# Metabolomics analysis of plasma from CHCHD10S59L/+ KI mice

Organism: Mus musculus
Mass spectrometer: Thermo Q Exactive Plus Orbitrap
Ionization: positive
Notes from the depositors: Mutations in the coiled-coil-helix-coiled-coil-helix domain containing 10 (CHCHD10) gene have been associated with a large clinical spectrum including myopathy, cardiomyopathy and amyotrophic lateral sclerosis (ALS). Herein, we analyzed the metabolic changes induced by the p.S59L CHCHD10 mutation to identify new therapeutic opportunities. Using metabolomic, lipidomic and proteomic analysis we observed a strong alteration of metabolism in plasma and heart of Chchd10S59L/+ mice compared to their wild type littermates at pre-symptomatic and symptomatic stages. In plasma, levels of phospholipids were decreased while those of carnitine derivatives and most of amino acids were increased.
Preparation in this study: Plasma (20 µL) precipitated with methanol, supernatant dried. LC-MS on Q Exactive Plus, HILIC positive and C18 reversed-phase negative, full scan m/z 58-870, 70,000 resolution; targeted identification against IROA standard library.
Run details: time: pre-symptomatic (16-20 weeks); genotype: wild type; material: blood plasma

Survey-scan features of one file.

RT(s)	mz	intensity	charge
569	131.090	5.7e5	-
569	102.092	4.9e5	-
569	596.394	4.6e5	1
569	720.447	3.7e5	1
569	112.076	7.1e5	-
569	122.097	2.2e6	-
569	83.061	2.0e6	-
569	570.357	1.8e6	1
569	158.154	3.8e5	-
569	100.112	3.1e5	-
570	524.373	6.2e5	-
570	164.092	3.3e5	-
570	145.050	2.4e6	1
570	359.143	6.8e5	-
570	59.074	5.9e5	-
570	316.188	5.2e5	-
570	60.045	3.8e5	-
570	60.082	3.4e5	-
570	291.125	3.1e5	-
570	144.102	1.5e6	1
570	407.240	1.0e6	1
570	308.092	7.5e5	-
570	61.041	5.3e5	-
571	86.061	6.5e5	-
571	102.092	5.6e5	-
571	58.066	1.4e6	-
571	87.056	4.4e5	-
571	133.061	2.0e6	1
571	131.090	5.8e5	-
571	72.082	6.4e5	-
572	141.010	6.3e5	-
572	176.129	5.3e5	-
572	572.372	1.2e6	1
572	223.052	1.1e6	1
572	147.085	5.7e5	-
572	502.329	3.3e5	-
573	203.114	7.9e5	-
574	83.061	1.4e6	-
574	132.102	1.2e6	-
574	74.097	7.4e5	-
574	508.341	5.3e5	1
574	591.327	1.2e6	-
574	607.301	1.1e6	1
574	61.041	4.7e5	-
574	151.116	3.9e5	-
574	83.061	2.0e6	-
574	88.076	1.7e6	-
575	161.092	3.1e5	-
575	104.108	1.1e6	-
575	592.328	3.5e5	-
576	125.000	1.0e6	-
576	98.985	7.0e5	-
576	104.108	9.8e5	-
576	478.330	6.0e5	-
577	114.067	1.1e6	-
577	74.097	6.9e5	-
577	231.062	4.1e5	-
577	571.361	1.0e6	1
578	133.074	1.8e6	-
578	566.323	2.1e6	1
578	582.297	2.0e6	-
578	170.033	7.7e5	-
578	136.048	7.1e5	-
578	154.059	1.1e6	-
579	114.067	2.2e6	-
579	536.373	8.4e5	1
579	507.365	3.6e5	-
580	141.066	1.0e6	-
580	666.427	5.0e5	2
580	524.682	3.9e5	1
580	583.301	5.3e5	-
580	339.210	3.0e5	-
580	600.891	4.6e5	2
580	862.576	3.6e5	2
580	610.876	3.3e5	2
581	506.363	1.2e6	-
581	524.054	5.2e5	1
581	807.526	5.6e5	2
581	863.578	5.1e5	-
581	592.347	2.0e6	1
581	563.332	1.5e6	1
581	506.344	4.0e5	-
581	611.880	3.6e5	2
581	612.316	3.5e5	-
581	494.326	2.5e6	1
581	545.842	8.5e5	-
581	546.847	7.3e5	-
581	797.040	7.2e5	2
582	807.025	8.0e5	1
582	303.193	7.0e5	2
582	110.009	1.7e6	-
582	128.020	1.4e6	-
582	153.033	1.3e6	1
582	105.111	4.3e5	-
582	242.000	3.2e5	-
582	568.362	8.7e5	1
582	74.097	5.6e5	-
582	796.030	4.9e5	2
582	584.313	4.8e5	-
583	534.346	1.5e6	2
583	169.046	1.1e6	-
583	482.326	7.3e5	1
583	653.427	3.5e5	-
583	265.016	5.0e5	-
583	123.041	4.4e5	-
583	192.062	1.5e6	-
583	504.345	7.8e5	-
583	795.524	6.3e5	-
584	83.061	1.5e6	-
584	287.111	3.0e5	-
584	590.332	2.1e6	1
584	522.672	3.7e5	-
584	794.018	9.8e5	2
584	534.843	5.0e5	-
584	544.832	4.7e5	-
584	805.007	3.1e5	2
585	132.102	1.0e6	-
586	564.307	6.4e5	1
586	61.041	5.4e5	-
586	512.363	1.1e6	1
586	74.097	6.9e5	-
586	580.282	6.4e5	1
586	345.702	5.0e5	2
586	83.061	1.4e6	-
586	527.341	4.9e5	1
586	538.424	1.3e6	1
586	72.082	7.1e5	-
587	429.721	3.4e5	1
587	532.337	1.3e6	-
587	548.313	1.2e6	1
587	690.397	5.7e5	1
587	88.076	1.4e6	-
588	215.052	1.8e6	1
588	106.087	1.4e6	-
588	61.041	4.6e5	-
588	169.059	2.2e6	1
588	185.033	1.3e6	-
588	337.098	5.9e5	1
588	483.155	5.6e5	-
588	526.334	4.4e5	2
588	484.156	4.0e5	1
588	461.186	3.7e5	1
588	152.032	3.4e5	-
588	428.713	7.7e5	2
588	151.048	5.1e5	-
589	101.072	1.7e6	1
589	83.061	1.5e6	-
589	501.748	3.5e5	2
589	793.000	3.3e5	-
589	651.411	3.2e5	1
589	688.381	1.5e6	1
589	344.694	9.6e5	2
589	792.498	7.3e5	-
589	532.831	7.2e5	-
589	171.077	1.9e6	1
589	148.074	6.4e5	-
589	688.882	5.6e5	-
589	615.352	5.4e5	2
589	102.056	4.4e5	-
589	544.327	3.4e5	-
590	790.994	2.4e6	2
590	83.061	1.7e6	-
590	98.985	6.1e5	-
590	520.036	6.0e5	1
590	502.328	1.3e6	-
590	588.316	1.3e6	1
590	520.655	7.8e5	-
590	560.336	3.4e5	-
591	502.332	1.1e6	-
591	468.309	6.6e5	-
591	503.334	6.1e5	-
591	520.017	4.4e5	-
591	623.440	3.1e5	-
591	778.994	1.6e6	2
591	508.341	2.5e6	1
592	766.993	1.9e6	2
592	143.082	1.4e6	-
592	520.827	5.9e5	-
592	125.000	1.4e6	-
592	149.024	5.1e5	-
592	289.177	4.6e5	2
592	152.039	3.5e5	-
592	478.330	2.1e6	-
592	500.352	9.2e5	-
592	332.693	6.3e5	-
593	98.985	8.9e5	-
593	496.061	4.5e5	-
593	58.065	4.1e5	-
593	508.325	1.5e6	-
593	522.797	3.6e5	-
593	496.630	1.4e6	1
593	496.043	1.0e6	1
593	479.335	7.9e5	-
593	114.092	7.1e5	-
593	147.085	5.9e5	-
594	766.488	3.5e5	-
594	160.061	3.0e5	-
594	755.995	2.1e6	2
594	564.316	1.9e6	1
594	160.097	1.2e6	-
594	508.828	8.7e5	-
594	151.116	4.9e5	-
594	83.061	2.1e6	-
594	88.076	1.6e6	-
594	765.986	3.8e5	-
595	144.066	1.5e6	1
595	61.041	6.2e5	-
595	240.097	3.5e5	-
596	574.318	3.3e5	-
596	568.325	5.4e5	1
596	497.160	6.3e5	1
596	86.061	6.3e5	-
596	279.171	4.1e5	-
596	132.066	3.2e5	-
597	287.111	4.2e5	-
597	61.041	4.7e5	-
598	510.393	2.4e6	1
598	533.285	3.2e5	-
598	516.307	1.4e6	1
598	159.113	5.8e5	-
598	84.045	4.0e5	-
598	532.281	1.1e6	-
599	511.818	3.1e5	2
599	522.358	8.5e5	1
599	544.341	3.7e5	-
600	584.336	2.1e6	1
600	504.307	3.7e5	1
600	248.150	3.5e5	1
600	83.061	1.6e6	-
600	204.124	5.7e5	-
601	132.077	1.6e6	1
601	316.224	1.2e6	1
601	86.061	5.5e5	-
602	72.082	9.3e5	1
602	70.066	4.2e5	-
603	88.076	2.0e6	-
603	61.041	5.3e5	-
604	540.367	2.1e6	1
604	708.447	4.1e5	1
604	162.091	1.1e6	-
604	74.097	1.0e6	-
604	416.112	3.2e5	1
604	86.061	6.4e5	-
604	221.111	3.8e5	-
604	176.165	9.3e5	1
604	291.125	6.8e5	2
605	74.097	1.1e6	-
605	59.073	5.2e5	-
605	60.081	4.8e5	-
605	122.097	2.2e6	-
605	132.102	1.4e6	-
605	325.188	1.0e6	-
605	534.320	2.0e6	1
605	127.051	5.9e5	-
605	240.090	4.2e5	-
605	692.416	3.8e5	-
606	164.119	1.1e6	-
606	85.029	4.0e5	-
606	184.095	3.6e5	-
606	103.040	1.5e6	-
606	217.108	3.1e5	-
606	558.321	1.2e6	1
606	542.326	4.8e5	-
606	70.066	4.6e5	-
607	582.320	1.2e6	1
607	59.074	1.1e6	-
607	162.382	3.1e5	-
607	112.076	8.3e5	-
607	60.082	6.5e5	-
607	271.666	5.6e5	-
607	359.143	1.8e6	1
607	323.218	1.1e6	-
607	175.108	1.0e6	-
607	294.687	4.4e5	2
607	116.107	4.3e5	-
607	300.229	3.5e5	-
607	304.125	4.8e5	-
607	574.315	4.8e5	-
608	118.053	8.9e5	-
608	114.092	5.6e5	-
608	104.108	1.1e6	-
608	291.131	5.7e5	-
608	150.128	3.9e5	-
608	319.224	1.2e6	-
609	118.053	1.7e6	-
609	74.061	6.1e5	-
609	61.041	7.1e5	-
609	102.055	3.3e5	-
609	123.100	3.1e5	-
609	538.352	1.5e6	1
609	118.119	8.5e5	-
609	562.352	5.3e5	-
609	60.045	4.5e5	-
609	102.128	3.1e5	-
610	176.140	4.3e5	-
610	348.071	1.7e6	-
610	132.066	3.6e5	-
610	102.056	3.4e5	-
610	122.097	2.3e6	-
610	59.074	1.1e6	-
610	315.229	4.8e5	-
610	120.102	4.3e5	-
610	136.112	3.8e5	-
610	159.115	3.7e5	-
610	255.134	5.8e5	-
610	297.179	4.4e5	-
611	349.075	3.1e5	-
611	370.053	4.1e5	-
611	184.072	1.1e6	-
611	273.122	8.6e5	-
611	196.097	3.5e5	-
612	86.061	6.7e5	-
612	262.129	3.6e5	-
612	584.336	4.7e5	-
613	59.074	4.5e5	-
613	522.357	3.6e5	-
614	132.077	6.9e5	-
614	127.123	4.3e5	-
614	84.082	4.0e5	-
614	83.061	1.9e6	-
614	74.097	1.1e6	-
614	104.108	8.9e5	-
615	174.113	3.1e5	-
615	84.082	3.5e5	-
615	558.320	1.3e6	1
615	664.384	6.4e5	1
615	130.159	3.1e5	-
616	104.108	7.5e5	-
616	152.071	5.6e5	-
617	61.041	5.0e5	-
617	248.150	2.4e6	1
617	513.340	6.8e5	1
617	176.129	5.7e5	1
618	112.076	5.3e5	-
619	213.124	1.4e6	1
619	72.082	7.8e5	-
619	187.108	3.7e5	-
619	189.124	1.5e6	1
619	267.664	1.3e6	2
619	600.331	6.5e5	-
619	131.090	5.4e5	-
619	70.066	4.9e5	-
619	556.303	1.1e6	1
620	141.066	1.2e6	1
620	572.276	4.9e5	1
620	298.125	5.7e5	2
620	590.310	3.4e5	1
620	204.124	3.2e5	-
620	58.066	3.1e5	-
620	86.061	6.1e5	-
620	100.076	4.4e5	-
621	112.076	5.7e5	-
621	265.203	2.1e6	1
621	166.084	6.9e5	-
621	182.058	5.1e5	-
621	58.066	4.3e5	-
621	267.134	3.3e5	-
621	287.197	1.6e6	1
622	145.100	9.5e5	1
622	86.061	6.3e5	-
622	224.627	3.3e5	-
622	130.050	3.2e5	-
622	518.325	2.0e6	1
622	84.081	5.5e5	-
622	58.066	4.1e5	-
622	547.387	3.9e5	-
622	129.066	2.3e6	-
622	259.666	1.1e6	2
623	309.130	4.1e5	-
623	61.041	5.7e5	-
623	144.084	8.1e5	-
624	574.315	4.8e5	1
624	560.336	3.5e5	-
624	104.108	9.3e5	1
624	198.088	1.8e6	1
624	510.320	1.8e6	1
624	538.353	9.8e5	1
624	119.090	9.0e5	-
624	110.072	3.1e5	-
625	520.342	8.8e5	-
625	497.345	4.8e5	-
625	322.108	5.4e5	1
625	614.311	4.1e5	1
626	572.298	2.2e6	1
626	588.272	1.1e6	1
629	533.371	4.1e5	1
629	406.271	3.2e5	1
629	496.341	1.6e6	1
629	520.341	7.9e5	-
629	576.331	1.1e6	-
629	191.103	1.1e6	1
629	197.090	1.0e6	1
629	213.064	5.5e5	1
630	70.066	7.7e5	1
630	112.076	9.6e5	-
630	152.071	3.2e5	-
631	650.369	5.5e5	1
631	61.041	4.9e5	-
631	72.045	3.9e5	-
631	577.335	3.8e5	-
